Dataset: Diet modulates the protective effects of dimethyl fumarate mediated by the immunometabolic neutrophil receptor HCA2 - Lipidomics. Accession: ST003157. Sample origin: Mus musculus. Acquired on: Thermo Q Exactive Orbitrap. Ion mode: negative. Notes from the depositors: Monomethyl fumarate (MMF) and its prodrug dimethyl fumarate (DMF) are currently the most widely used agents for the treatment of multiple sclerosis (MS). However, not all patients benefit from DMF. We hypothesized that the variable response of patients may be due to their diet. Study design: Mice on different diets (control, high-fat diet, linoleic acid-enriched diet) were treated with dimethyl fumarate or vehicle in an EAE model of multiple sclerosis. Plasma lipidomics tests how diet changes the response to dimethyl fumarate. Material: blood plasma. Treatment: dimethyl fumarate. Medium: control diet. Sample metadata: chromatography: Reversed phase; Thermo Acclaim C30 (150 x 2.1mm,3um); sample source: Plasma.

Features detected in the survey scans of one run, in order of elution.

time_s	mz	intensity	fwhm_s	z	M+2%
466	2549.6111	1.6e5	24	-	-
466	1068.5382	1.4e5	13	-	-
466	962.5752	1.3e5	18	-	-
466	935.5365	1.2e5	13	-	-
466	2014.0333	1.2e5	13	-	-
466	2685.5860	1.0e5	21	-	-
466	362.1664	9.1e4	49	-	-
466	977.5092	8.6e4	13	-	-
466	745.5023	8.4e4	17	-	-
466	1044.4929	8.2e4	13	-	-
466	1066.4740	8.1e4	17	-	-
470	862.5611	6.5e5	15	1	-
470	1800.0532	4.0e5	15	-	-
470	1630.1059	3.7e5	16	1	-
470	1867.0405	3.1e5	24	1	-
470	1698.0957	2.8e5	13	1	-
470	1580.0866	2.5e5	16	1	-
470	1766.0819	1.9e5	10	-	-
470	1648.0795	1.9e5	13	1	-
470	1448.8252	1.7e5	12	-	-
470	1605.0906	1.1e5	28	-	-
473	1718.0590	7.8e5	18	-	-
473	1638.0642	7.4e5	18	-	-
473	703.5392	7.3e5	11	1	-
473	1740.0296	5.8e5	8	-	-
473	960.5182	5.8e5	15	-	-
473	1613.0604	5.0e5	12	1	-
473	1731.0660	5.0e5	18	1	-
473	1808.0201	3.6e5	11	-	-
473	1876.0048	3.4e5	8	-	-
473	1774.0373	3.1e5	16	-	-
473	2655.5499	2.5e5	18	-	-
473	942.4966	2.1e5	11	-	-
473	832.5134	2.1e5	18	-	-
473	2497.5906	2.1e5	18	1	-
473	1007.5114	1.8e5	18	-	-
473	2613.5735	1.8e5	14	1	-
473	2512.6089	1.7e5	11	-	-
473	939.5208	1.5e5	21	-	-
473	2682.5570	1.1e5	24	-	-
473	2674.5744	1.0e5	21	-	-
473	2606.5798	9.6e4	24	-	-
473	2580.5868	9.4e4	18	1	-
473	2565.5775	9.1e4	24	-	-
473	1075.4973	7.8e4	20	-	-
476	1775.0493	7.1e5	14	1	60
476	1843.0358	3.8e5	14	1	64
476	771.5191	3.5e5	16	1	-
476	602.4826	3.1e5	27	-	-
476	2522.5874	2.8e5	14	1	63
476	2545.5777	2.7e5	11	1	57
476	1911.0253	2.7e5	9	-	-
476	718.4827	2.5e5	11	-	-
476	2587.5564	1.9e5	12	-	-
476	2657.5521	1.8e5	14	-	-
476	2590.5721	1.8e5	28	1	-
476	759.5655	1.8e5	12	-	-
476	2692.5714	1.8e5	14	-	-
476	2695.5896	1.1e5	25	-	-
476	2648.5651	1.1e5	29	-	-
476	2702.5597	8.5e4	24	-	-
478	1632.1176	5.4e5	14	1	49
478	870.5861	5.4e5	15	1	18
478	816.5309	5.0e5	15	1	34
478	2420.6263	4.0e5	12	-	-
478	2458.6568	4.0e5	12	-	-
478	2390.6714	3.6e5	12	-	-
478	2488.6104	3.1e5	9	1	-
478	1700.1069	2.9e5	14	1	-
478	2556.5968	2.5e5	14	1	-
478	712.4933	2.3e5	12	-	-
478	2626.5908	2.2e5	12	-	-
478	2601.5859	1.3e5	15	-	-
478	1766.0431	1.2e5	15	-	-
478	2668.5744	1.0e5	15	-	-
478	2716.5420	9.0e4	27	-	-
478	2727.5623	7.9e4	21	-	-
478	979.5229	7.7e4	21	-	-
482	1733.0797	7.0e5	15	1	76
482	1582.1039	6.1e5	18	1	51
482	826.4795	5.7e5	12	1	-
482	1812.0811	5.3e5	18	1	54
482	1801.0654	4.2e5	21	1	63
482	1650.0943	3.7e5	18	1	53
482	826.4962	3.4e5	12	-	-
482	2447.6417	3.1e5	12	-	-
482	1880.0698	2.9e5	21	1	51
482	1768.0918	2.8e5	15	1	-
482	843.5504	2.7e5	18	1	-
482	908.5637	2.5e5	15	-	-
482	1869.0500	2.4e5	25	1	-
482	2584.6155	1.8e5	12	-	-
482	826.4566	1.8e5	12	-	-
482	2650.5818	1.8e5	12	-	-
482	2516.6295	1.6e5	12	-	-
482	1155.4831	1.4e5	15	-	-
482	1949.0600	1.4e5	22	-	-
482	2653.5863	1.4e5	15	-	-
482	2532.6062	1.4e5	15	1	-
482	1594.1043	1.3e5	12	1	-
